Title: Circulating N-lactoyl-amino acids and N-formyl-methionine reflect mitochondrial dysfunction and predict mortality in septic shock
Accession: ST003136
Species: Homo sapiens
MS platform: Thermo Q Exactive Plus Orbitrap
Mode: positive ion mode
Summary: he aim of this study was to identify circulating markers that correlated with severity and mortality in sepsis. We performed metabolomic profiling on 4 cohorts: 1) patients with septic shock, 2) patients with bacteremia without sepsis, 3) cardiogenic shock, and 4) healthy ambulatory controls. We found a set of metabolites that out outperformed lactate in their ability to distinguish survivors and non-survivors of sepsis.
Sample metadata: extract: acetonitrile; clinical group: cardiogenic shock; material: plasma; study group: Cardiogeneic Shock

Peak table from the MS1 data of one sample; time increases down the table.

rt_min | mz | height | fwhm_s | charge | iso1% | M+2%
7.36 | 304.162 | 7.9e4 | 8 | - | - | -
7.36 | 538.786 | 7.3e4 | 10 | 2 | 63 | -
7.38 | 288.167 | 6.1e4 | 8 | - | - | -
7.38 | 274.158 | 5.4e4 | 17 | - | - | -
7.38 | 392.981 | 4.5e4 | 75 | - | - | -
7.40 | 279.155 | 6.8e4 | 13 | - | - | -
7.47 | 276.156 | 6.1e4 | 10 | - | - | -
7.49 | 132.077 | 4.4e4 | 7 | - | - | -
7.51 | 689.211 | 6.3e4 | 7 | - | - | -
7.53 | 172.108 | 4.9e4 | 9 | - | - | -
7.56 | 204.148 | 1.5e5 | 13 | - | - | -
7.56 | 158.129 | 5.0e4 | 12 | - | - | -
7.56 | 188.116 | 4.9e4 | 5 | - | - | -
7.62 | 144.928 | 5.8e5 | 65 | - | - | -
7.62 | 399.145 | 1.2e5 | 21 | - | - | -
7.62 | 250.892 | 8.0e4 | 70 | - | - | -
7.62 | 318.060 | 4.6e4 | 233 | - | - | -
7.64 | 160.902 | 6.5e4 | 61 | - | - | -
7.64 | 250.949 | 6.2e4 | 69 | - | - | -
7.77 | 361.020 | 8.3e4 | 60 | - | - | -
7.77 | 184.920 | 7.5e4 | 65 | - | - | -
7.77 | 258.980 | 5.8e4 | 64 | - | - | -
7.80 | 188.140 | 3.7e5 | 10 | 1 | 8 | -
7.80 | 142.939 | 7.5e4 | 75 | - | - | -
7.80 | 226.988 | 6.1e4 | 70 | - | - | -
7.86 | 239.002 | 1.1e5 | 67 | - | - | -
7.86 | 242.908 | 4.2e4 | 31 | - | - | -
7.88 | 236.998 | 1.2e5 | 106 | - | - | -
7.88 | 339.038 | 1.1e5 | 60 | - | - | -
7.88 | 221.150 | 4.2e4 | 10 | - | - | -
7.97 | 190.132 | 6.0e4 | 13 | - | - | -
7.99 | 164.930 | 2.9e5 | 39 | - | - | -
7.99 | 174.124 | 1.3e5 | 11 | - | - | -
8.03 | 205.155 | 4.4e5 | 15 | 1 | 11 | -
8.03 | 175.111 | 3.2e5 | 6 | - | - | -
8.03 | 70.065 | 2.4e5 | 5 | - | - | -
8.03 | 389.973 | 1.4e5 | 66 | - | - | -
8.03 | 186.912 | 8.4e4 | 48 | - | - | -
8.03 | 180.904 | 8.1e4 | 40 | - | - | -
8.03 | 144.113 | 7.4e4 | 14 | - | - | -
8.06 | 197.101 | 5.4e5 | 14 | 1 | 7 | -
8.06 | 75.055 | 5.1e5 | 75 | - | - | -
8.06 | 175.125 | 3.7e5 | 15 | - | - | -
8.06 | 127.098 | 3.4e5 | 8 | 1 | 7 | -
8.06 | 219.083 | 2.6e5 | 10 | - | - | -
8.06 | 213.075 | 9.9e4 | 15 | - | - | -
8.06 | 78.956 | 6.7e4 | 66 | - | - | -
8.06 | 235.057 | 5.5e4 | 9 | - | - | -
8.06 | 175.136 | 5.5e4 | 6 | - | - | -
8.06 | 146.926 | 5.1e4 | 60 | - | - | -
8.06 | 253.096 | 4.8e4 | 17 | - | - | -
8.06 | 217.054 | 4.5e4 | 9 | - | - | -
8.08 | 177.061 | 1.0e5 | 19 | - | - | -
8.10 | 70.065 | 2.6e5 | 6 | - | - | -
8.12 | 130.098 | 1.1e6 | 11 | 1 | 5 | -
8.12 | 176.116 | 1.1e6 | 17 | 1 | 6 | 3
8.12 | 246.181 | 4.2e5 | 7 | 1 | 9 | -
8.12 | 99.092 | 1.9e5 | 4 | - | - | -
8.12 | 112.087 | 1.1e5 | 19 | - | - | -
8.12 | 297.041 | 9.2e4 | 26 | - | - | -
8.12 | 145.108 | 5.6e4 | 10 | - | - | -
8.12 | 349.230 | 5.2e4 | 10 | - | - | -
8.12 | 85.076 | 5.1e4 | 31 | - | - | -
8.12 | 114.103 | 4.6e4 | 20 | - | - | -
8.14 | 191.139 | 8.6e5 | 14 | 1 | 7 | -
8.14 | 129.102 | 5.6e5 | 5 | 1 | 5 | 10
8.14 | 88.076 | 5.2e5 | 36 | - | - | -
8.14 | 158.093 | 4.1e5 | 17 | 1 | 7 | -
8.14 | 128.071 | 2.3e5 | 6 | - | - | -
8.14 | 273.080 | 1.5e5 | 24 | - | - | -
8.14 | 147.106 | 1.5e5 | 14 | - | - | -
8.14 | 252.134 | 1.5e5 | 9 | - | - | -
8.14 | 146.980 | 1.2e5 | 263 | - | - | -
8.14 | 98.071 | 8.1e4 | 334 | - | - | -
8.14 | 157.108 | 7.7e4 | 16 | - | - | -
8.14 | 117.102 | 7.6e4 | 20 | - | - | -
8.14 | 477.151 | 6.2e4 | 14 | - | - | -
8.14 | 132.077 | 4.6e4 | 14 | - | - | -
8.14 | 527.131 | 4.6e4 | 19 | - | - | -
8.14 | 353.036 | 4.5e4 | 86 | - | - | -
8.14 | 73.063 | 4.2e4 | 16 | - | - | -
8.16 | 289.054 | 1.5e5 | 19 | - | - | -
8.16 | 130.081 | 1.2e5 | 7 | - | - | -
8.16 | 155.079 | 1.1e5 | 35 | - | - | -
8.16 | 175.198 | 1.1e5 | 10 | - | - | -
8.16 | 175.144 | 7.5e4 | 15 | - | - | -
8.16 | 147.053 | 5.0e4 | 9 | - | - | -
8.18 | 359.164 | 4.1e5 | 11 | 1 | 16 | -
8.18 | 98.096 | 3.8e5 | 11 | 1 | 10 | -
8.18 | 183.110 | 3.5e5 | 10 | 1 | 10 | -
8.18 | 144.102 | 2.4e5 | 12 | - | - | -
8.18 | 207.051 | 2.3e5 | 15 | - | - | -
8.18 | 162.126 | 2.0e5 | 11 | - | - | -
8.18 | 205.092 | 1.6e5 | 12 | - | - | -
8.18 | 311.035 | 1.2e5 | 15 | - | - | -
8.18 | 113.107 | 1.1e5 | 14 | - | - | -
8.18 | 337.182 | 1.0e5 | 11 | - | - | -
8.18 | 527.251 | 9.7e4 | 10 | 1 | 21 | -
8.18 | 74.024 | 8.8e4 | 16 | - | - | -
8.18 | 375.138 | 8.6e4 | 11 | - | - | -
8.18 | 143.118 | 8.0e4 | 14 | - | - | -
8.18 | 351.198 | 8.0e4 | 6 | - | - | -
8.18 | 239.106 | 7.3e4 | 16 | - | - | -
8.18 | 315.200 | 7.1e4 | 12 | - | - | -
8.18 | 505.149 | 6.4e4 | 15 | - | - | -
8.18 | 327.008 | 6.3e4 | 37 | - | - | -
8.18 | 373.180 | 6.2e4 | 7 | - | - | -
8.18 | 485.143 | 5.7e4 | 21 | - | - | -
8.18 | 463.161 | 5.4e4 | 20 | - | - | -
8.18 | 142.086 | 5.4e4 | 15 | - | - | -
8.18 | 479.123 | 5.3e4 | 12 | - | - | -
8.18 | 345.149 | 5.1e4 | 12 | - | - | -
8.18 | 439.203 | 5.1e4 | 12 | - | - | -
8.18 | 507.125 | 4.9e4 | 12 | - | - | -
8.18 | 111.092 | 4.9e4 | 35 | - | - | -
8.18 | 199.084 | 4.5e4 | 9 | - | - | -
8.18 | 499.132 | 4.5e4 | 14 | - | - | -
8.18 | 638.220 | 4.4e4 | 11 | - | - | -
8.18 | 365.188 | 4.1e4 | 9 | - | - | -
8.20 | 99.092 | 3.8e5 | 9 | - | - | -
8.20 | 185.069 | 3.4e5 | 14 | - | - | -
8.20 | 100.076 | 2.1e5 | 26 | - | - | -
8.20 | 231.069 | 1.9e5 | 21 | - | - | -
8.20 | 492.114 | 1.2e5 | 24 | - | - | -
8.20 | 293.218 | 1.2e5 | 12 | - | - | -
8.20 | 536.078 | 9.7e4 | 21 | 1 | 36 | -
8.20 | 112.076 | 9.1e4 | 14 | - | - | -
8.20 | 399.157 | 6.3e4 | 15 | - | - | -
8.20 | 558.061 | 5.3e4 | 24 | - | - | -
8.20 | 103.095 | 4.7e4 | 16 | - | - | -
8.20 | 175.138 | 4.6e4 | 17 | - | - | -
8.22 | 97.076 | 7.6e4 | 53 | - | - | -
8.22 | 247.043 | 6.3e4 | 20 | - | - | -
8.22 | 175.040 | 5.2e4 | 12 | - | - | -
8.22 | 131.083 | 4.3e4 | 9 | - | - | -
8.24 | 144.982 | 2.5e5 | 276 | - | - | -
8.24 | 147.108 | 2.0e5 | 15 | - | - | -
8.24 | 101.107 | 8.2e4 | 21 | - | - | -
8.24 | 367.031 | 4.2e4 | 21 | - | - | -
8.26 | 115.087 | 1.0e6 | 41 | 1 | 7 | -
8.26 | 260.197 | 2.5e5 | 9 | 1 | 13 | -
8.28 | 102.091 | 9.1e5 | 23 | - | - | -
8.28 | 128.071 | 2.9e5 | 24 | - | - | -
8.28 | 357.249 | 1.4e5 | 9 | - | - | -
8.28 | 179.128 | 1.3e5 | 11 | 2 | 24 | -
8.28 | 85.065 | 8.4e4 | 16 | - | - | -
8.30 | 255.145 | 4.2e4 | 9 | - | - | -
8.32 | 117.074 | 2.3e5 | 39 | - | - | -
8.32 | 514.096 | 1.3e5 | 32 | - | - | -
8.32 | 273.654 | 4.5e4 | 6 | - | - | -
8.45 | 128.954 | 1.0e6 | 14 | - | - | -
8.56 | 128.954 | 1.1e6 | 13 | 1 | 1 | -
8.58 | 176.141 | 4.9e4 | 12 | - | - | -
8.58 | 130.123 | 4.9e4 | 12 | - | - | -
8.71 | 154.061 | 4.4e4 | 13 | - | - | -
8.73 | 114.066 | 1.9e5 | 196 | - | - | -
8.80 | 298.188 | 1.1e5 | 13 | 1 | 13 | -
8.80 | 87.046 | 4.2e4 | 23 | - | - | -
8.95 | 128.954 | 8.2e5 | 10 | - | - | -
8.95 | 405.947 | 1.3e5 | 73 | 1 | 14 | -
9.03 | 389.973 | 5.9e5 | 72 | 1 | 12 | -
9.03 | 344.014 | 2.1e5 | 66 | 1 | 12 | -
9.03 | 302.020 | 1.3e5 | 63 | - | - | -
9.03 | 324.002 | 9.7e4 | 66 | - | - | -
9.03 | 467.951 | 5.3e4 | 73 | - | - | -
9.05 | 367.991 | 1.1e6 | 67 | 1 | 11 | -
9.05 | 147.077 | 7.1e5 | 61 | - | - | -
9.05 | 159.149 | 2.2e5 | 31 | 1 | 8 | -
9.05 | 383.965 | 1.5e5 | 67 | 1 | 12 | -
9.05 | 712.993 | 1.1e5 | 44 | 1 | 29 | -
9.05 | 471.976 | 9.7e4 | 66 | - | - | -
9.05 | 734.975 | 8.5e4 | 53 | 1 | 35 | -
9.05 | 363.036 | 8.3e4 | 57 | - | - | -
9.05 | 365.996 | 7.0e4 | 67 | - | - | -
9.05 | 445.969 | 6.6e4 | 72 | - | - | -
9.05 | 756.957 | 5.5e4 | 54 | - | - | -
9.05 | 708.038 | 5.5e4 | 42 | 1 | 37 | -
9.05 | 691.011 | 4.6e4 | 41 | 1 | 38 | -
9.07 | 331.054 | 2.1e5 | 64 | 1 | 13 | -
9.07 | 257.074 | 5.3e4 | 119 | - | - | -
9.07 | 198.037 | 5.0e4 | 74 | - | - | -
9.07 | 119.082 | 4.6e4 | 283 | - | - | -
9.10 | 236.096 | 5.2e4 | 60 | - | - | -
9.29 | 104.071 | 3.9e5 | 501 | 1 | 5 | -
9.29 | 317.085 | 1.5e5 | 58 | - | - | -
9.29 | 487.951 | 1.1e5 | 80 | - | - | -
9.29 | 214.032 | 9.7e4 | 105 | - | - | -
9.29 | 443.986 | 9.0e4 | 68 | - | - | -
9.35 | 154.061 | 4.2e4 | 344 | - | - | -
9.37 | 89.035 | 1.3e5 | 477 | - | - | -
9.37 | 465.969 | 1.2e5 | 76 | - | - | -
9.37 | 99.067 | 8.3e4 | 351 | - | - | -
9.37 | 315.095 | 4.3e4 | 51 | - | - | -
9.55 | 103.123 | 1.0e5 | 54 | - | - | -
9.57 | 128.954 | 8.9e5 | 39 | - | - | -
9.57 | 509.933 | 4.9e4 | 72 | - | - | -
10.07 | 147.113 | 7.8e5 | 20 | - | - | -
10.28 | 128.954 | 1.1e6 | 145 | - | - | -
10.30 | 361.020 | 6.2e4 | 130 | - | - | -
10.81 | 147.113 | 5.9e5 | 8 | - | - | -
10.85 | 142.948 | 5.0e5 | 157 | - | - | -
10.85 | 218.936 | 4.4e4 | 308 | - | - | -
11.00 | 147.113 | 4.1e5 | 71 | - | - | -
11.11 | 164.930 | 2.8e5 | 251 | - | - | -
11.13 | 242.908 | 6.6e4 | 192 | - | - | -
11.16 | 156.077 | 6.3e5 | 34 | - | - | -
11.18 | 142.948 | 5.6e5 | 21 | - | - | -
11.29 | 340.884 | 4.3e4 | 165 | - | - | -
11.40 | 158.922 | 5.9e4 | 213 | - | - | -
11.42 | 142.948 | 5.3e5 | 17 | - | - | -
11.42 | 220.925 | 2.6e5 | 225 | - | - | -
11.42 | 262.907 | 7.2e4 | 173 | - | - | -
11.42 | 236.899 | 4.8e4 | 183 | - | - | -
11.59 | 156.077 | 4.7e5 | 14 | - | - | -
11.70 | 142.948 | 5.2e5 | 18 | - | - | -
11.83 | 114.066 | 1.4e5 | 16 | - | - | -
11.83 | 298.903 | 5.6e4 | 231 | - | - | -
11.85 | 156.077 | 4.5e5 | 11 | - | - | -
11.94 | 114.066 | 1.4e5 | 11 | - | - | -
11.96 | 142.948 | 4.8e5 | 8 | - | - | -
11.98 | 156.077 | 4.3e5 | 9 | - | - | -
12.05 | 300.892 | 5.7e4 | 165 | - | - | -
12.07 | 114.066 | 1.3e5 | 11 | - | - | -
12.25 | 122.081 | 9.4e5 | 20 | - | - | -
12.27 | 156.077 | 3.9e5 | 21 | - | - | -
12.42 | 114.066 | 1.5e5 | 50 | - | - | -
12.58 | 156.077 | 3.7e5 | 104 | - | - | -
12.58 | 215.016 | 2.6e5 | 171 | - | - | -
12.91 | 288.196 | 5.3e4 | 124 | - | - | -
13.00 | 108.044 | 5.8e4 | 168 | - | - | -
13.06 | 203.053 | 1.3e5 | 120 | - | - | -
13.08 | 210.061 | 5.0e4 | 91 | - | - | -
13.22 | 132.075 | 5.3e4 | 146 | - | - | -
13.35 | 135.081 | 2.0e5 | 155 | - | - | -
13.35 | 180.087 | 1.2e5 | 170 | - | - | -
13.35 | 106.068 | 6.7e4 | 155 | - | - | -
13.35 | 137.133 | 4.4e4 | 98 | - | - | -
13.35 | 186.107 | 4.3e4 | 159 | - | - | -
13.46 | 276.921 | 5.2e4 | 192 | - | - | -
13.48 | 119.086 | 1.8e5 | 161 | - | - | -
13.48 | 176.962 | 1.6e5 | 115 | - | - | -
13.48 | 144.066 | 8.1e4 | 430 | - | - | -
13.48 | 118.050 | 7.9e4 | 127 | - | - | -
13.48 | 124.039 | 7.0e4 | 228 | - | - | -
13.50 | 145.050 | 4.6e4 | 92 | - | - | -
13.50 | 85.028 | 4.6e4 | 116 | - | - | -
13.57 | 198.944 | 1.8e5 | 116 | - | - | -
13.92 | 274.932 | 1.2e5 | 70 | - | - | -
13.92 | 188.092 | 4.7e4 | 381 | - | - | -
13.94 | 290.906 | 7.2e4 | 69 | - | - | -
13.94 | 88.039 | 4.3e4 | 129 | - | - | -
13.96 | 126.055 | 1.2e5 | 178 | - | - | -
13.99 | 208.991 | 1.1e6 | 75 | 1 | 2 | -
13.99 | 161.024 | 3.9e5 | 66 | 1 | 4 | -
13.99 | 214.090 | 2.6e5 | 116 | - | - | -
13.99 | 96.995 | 5.5e4 | 71 | - | - | -
13.99 | 278.903 | 5.3e4 | 180 | - | - | -
13.99 | 262.077 | 4.6e4 | 65 | - | - | -
13.99 | 286.968 | 4.5e4 | 83 | - | - | -
14.01 | 224.965 | 1.1e5 | 69 | - | - | -
14.01 | 209.990 | 1.0e5 | 74 | 1 | 15 | -
14.01 | 240.998 | 8.8e4 | 87 | - | - | -
14.03 | 168.998 | 9.3e4 | 61 | - | - | -
14.03 | 122.060 | 4.2e4 | 136 | - | - | -
14.05 | 88.058 | 1.1e5 | 119 | - | - | -
14.07 | 210.988 | 6.8e4 | 74 | - | - | -
14.09 | 84.044 | 3.6e5 | 178 | - | - | -
14.09 | 254.975 | 3.2e5 | 78 | - | - | -
14.09 | 318.939 | 1.8e5 | 60 | - | - | -
14.09 | 313.983 | 1.5e5 | 32 | 1 | 16 | -
14.09 | 199.009 | 1.3e5 | 72 | - | - | -
14.09 | 240.000 | 1.3e5 | 84 | - | - | -
14.09 | 174.973 | 8.8e4 | 68 | - | - | -
14.09 | 501.199 | 6.4e4 | 110 | - | - | -
14.09 | 316.979 | 6.0e4 | 107 | - | - | -
14.12 | 295.191 | 1.3e5 | 7 | - | - | -
14.12 | 317.172 | 6.8e4 | 9 | - | - | -
14.12 | 340.248 | 5.7e4 | 8 | - | - | -
14.12 | 317.942 | 5.3e4 | 39 | - | - | -
14.16 | 231.066 | 3.9e5 | 29 | 1 | 5 | -
14.16 | 189.058 | 2.8e5 | 24 | 1 | 9 | -
14.16 | 191.073 | 2.6e5 | 53 | 1 | 11 | -
14.16 | 165.022 | 1.3e5 | 25 | - | - | -
14.16 | 259.061 | 1.0e5 | 59 | - | - | -
14.16 | 382.200 | 1.0e5 | 72 | 1 | 22 | -
14.16 | 409.200 | 9.0e4 | 26 | 1 | 23 | -
14.16 | 167.037 | 7.8e4 | 22 | - | - | -
14.16 | 247.040 | 6.7e4 | 68 | - | - | -
14.16 | 101.060 | 4.4e4 | 117 | - | - | -
14.18 | 229.050 | 4.7e5 | 26 | 1 | 6 | 3
14.18 | 194.118 | 4.3e5 | 13 | 1 | 11 | -
14.18 | 134.118 | 8.6e4 | 40 | - | - | -
14.18 | 245.024 | 6.6e4 | 33 | - | - | -
14.18 | 311.163 | 6.0e4 | 40 | - | - | -
14.18 | 271.227 | 5.8e4 | 4 | - | - | -
14.20 | 155.974 | 1.5e5 | 8 | - | - | -
14.20 | 157.975 | 1.2e5 | 67 | - | - | -
14.20 | 346.020 | 1.0e5 | 130 | - | - | -
14.20 | 338.163 | 8.7e4 | 22 | - | - | -
14.20 | 175.985 | 8.6e4 | 80 | - | - | -
14.20 | 200.997 | 8.0e4 | 14 | - | - | -
14.20 | 299.258 | 6.6e4 | 5 | - | - | -
14.20 | 159.970 | 4.6e4 | 62 | - | - | -
14.23 | 199.001 | 2.3e5 | 12 | - | - | -
14.23 | 197.001 | 1.0e5 | 8 | - | - | -
14.23 | 185.081 | 9.0e4 | 12 | - | - | -
14.23 | 197.989 | 5.2e4 | 48 | - | - | -
14.23 | 155.107 | 4.6e4 | 12 | - | - | -
14.23 | 140.002 | 4.4e4 | 9 | - | - | -
14.23 | 173.985 | 4.3e4 | 9 | - | - | -
14.25 | 172.133 | 1.6e5 | 9 | - | - | -
14.25 | 126.066 | 9.6e4 | 26 | - | - | -
14.25 | 217.107 | 9.5e4 | 10 | - | - | -
14.25 | 108.056 | 8.1e4 | 18 | - | - | -
14.25 | 288.004 | 7.1e4 | 47 | - | - | -
14.25 | 223.064 | 7.0e4 | 9 | - | - | -
14.25 | 109.101 | 6.8e4 | 12 | - | - | -
14.25 | 186.149 | 6.1e4 | 7 | - | - | -
14.25 | 192.088 | 5.4e4 | 13 | - | - | -
14.25 | 100.051 | 5.0e4 | 176 | - | - | -
14.25 | 159.067 | 4.2e4 | 10 | - | - | -
14.27 | 339.264 | 2.8e5 | 6 | 1 | 22 | -
14.27 | 122.071 | 2.2e5 | 10 | - | - | -
14.27 | 316.188 | 1.8e5 | 6 | - | - | -
14.27 | 200.165 | 1.0e5 | 6 | - | - | -
14.27 | 220.133 | 7.4e4 | 6 | - | - | -
14.27 | 135.067 | 6.1e4 | 17 | - | - | -
14.27 | 332.162 | 4.9e4 | 5 | - | - | -
14.27 | 331.002 | 4.9e4 | 6 | - | - | -
14.29 | 120.056 | 2.6e5 | 14 | - | - | -
14.29 | 327.008 | 1.5e5 | 6 | - | - | -
14.29 | 329.005 | 1.4e5 | 6 | - | - | -
14.29 | 214.180 | 1.3e5 | 6 | - | - | -
14.29 | 128.107 | 9.2e4 | 102 | - | - | -
14.29 | 137.071 | 8.3e4 | 18 | - | - | -
14.29 | 399.251 | 7.9e4 | 6 | - | - | -
14.29 | 143.118 | 7.2e4 | 13 | - | - | -
14.29 | 173.082 | 7.2e4 | 9 | - | - | -
14.29 | 149.082 | 6.5e4 | 16 | - | - | -
14.29 | 294.207 | 6.1e4 | 6 | - | - | -
14.29 | 163.075 | 5.6e4 | 8 | - | - | -
14.29 | 354.285 | 4.9e4 | 5 | - | - | -
14.29 | 95.086 | 4.6e4 | 33 | - | - | -
14.29 | 136.076 | 4.6e4 | 168 | - | - | -
14.29 | 227.175 | 4.4e4 | 13 | - | - | -
14.29 | 199.169 | 4.3e4 | 10 | - | - | -
14.29 | 98.984 | 4.2e4 | 9 | - | - | -
14.29 | 136.087 | 4.2e4 | 18 | - | - | -
14.31 | 149.023 | 4.9e5 | 10 | 1 | 11 | -
14.31 | 228.196 | 3.4e5 | 6 | 1 | 13 | -
14.31 | 279.159 | 2.5e5 | 9 | 1 | 15 | -
14.31 | 134.071 | 1.3e5 | 16 | - | - | -
14.31 | 415.212 | 1.3e5 | 9 | 1 | 25 | -
14.31 | 288.253 | 1.2e5 | 9 | - | - | -
14.31 | 432.238 | 1.2e5 | 9 | 1 | 26 | -
14.31 | 174.078 | 1.0e5 | 12 | - | - | -
14.31 | 473.265 | 6.3e4 | 6 | - | - | -
14.31 | 158.154 | 6.3e4 | 9 | - | - | -
14.31 | 179.118 | 6.0e4 | 10 | - | - | -
14.31 | 460.269 | 4.8e4 | 8 | - | - | -
14.31 | 148.087 | 4.4e4 | 18 | - | - | -
14.33 | 313.143 | 4.8e5 | 13 | 1 | 20 | -
14.33 | 91.054 | 1.9e5 | 14 | - | - | -
14.33 | 205.086 | 1.4e5 | 10 | - | - | -
14.33 | 262.238 | 1.2e5 | 9 | - | - | -
14.33 | 258.243 | 6.1e4 | 9 | - | - | -
14.33 | 358.201 | 5.9e4 | 9 | - | - | -
14.38 | 290.269 | 8.8e5 | 8 | 1 | 16 | -
14.38 | 256.264 | 1.6e5 | 8 | - | - | -
14.38 | 282.279 | 1.3e5 | 8 | - | - | -
14.38 | 318.300 | 8.4e4 | 8 | - | - | -
14.38 | 353.266 | 6.6e4 | 8 | - | - | -
14.40 | 381.298 | 5.0e4 | 8 | - | - | -
14.42 | 217.083 | 4.2e4 | 16 | - | - | -
14.44 | 125.107 | 1.7e5 | 8 | - | - | -
14.44 | 297.022 | 7.6e4 | 61 | - | - | -
14.44 | 230.248 | 5.8e4 | 6 | - | - | -
14.46 | 142.123 | 1.2e5 | 17 | - | - | -
14.46 | 258.279 | 1.0e5 | 9 | - | - | -
14.46 | 172.170 | 7.4e4 | 6 | - | - | -
14.46 | 156.138 | 5.0e4 | 14 | - | - | -
14.46 | 353.027 | 4.8e4 | 29 | - | - | -
14.49 | 122.097 | 6.0e5 | 8 | 1 | 9 | -
14.53 | 274.274 | 1.4e5 | 6 | - | - | -
14.55 | 246.243 | 2.3e5 | 6 | 1 | 15 | -
14.59 | 218.212 | 6.6e4 | 6 | - | - | -
14.59 | 375.098 | 6.2e4 | 68 | - | - | -
14.59 | 242.973 | 4.4e4 | 54 | - | - | -
14.62 | 224.095 | 1.3e5 | 58 | - | - | -
14.62 | 139.123 | 1.1e5 | 8 | - | - | -
14.62 | 361.020 | 4.3e4 | 48 | - | - | -
14.64 | 281.048 | 3.3e5 | 53 | - | - | -
14.64 | 263.056 | 1.6e5 | 126 | - | - | -
14.64 | 263.038 | 1.3e5 | 52 | - | - | -
14.64 | 261.077 | 9.7e4 | 65 | - | - | -
14.64 | 457.161 | 5.6e4 | 74 | - | - | -
14.64 | 302.940 | 4.6e4 | 62 | - | - | -
14.64 | 216.099 | 4.3e4 | 12 | - | - | -
14.66 | 359.124 | 3.0e5 | 66 | 1 | 14 | -
14.66 | 430.162 | 1.4e5 | 79 | 1 | 19 | -
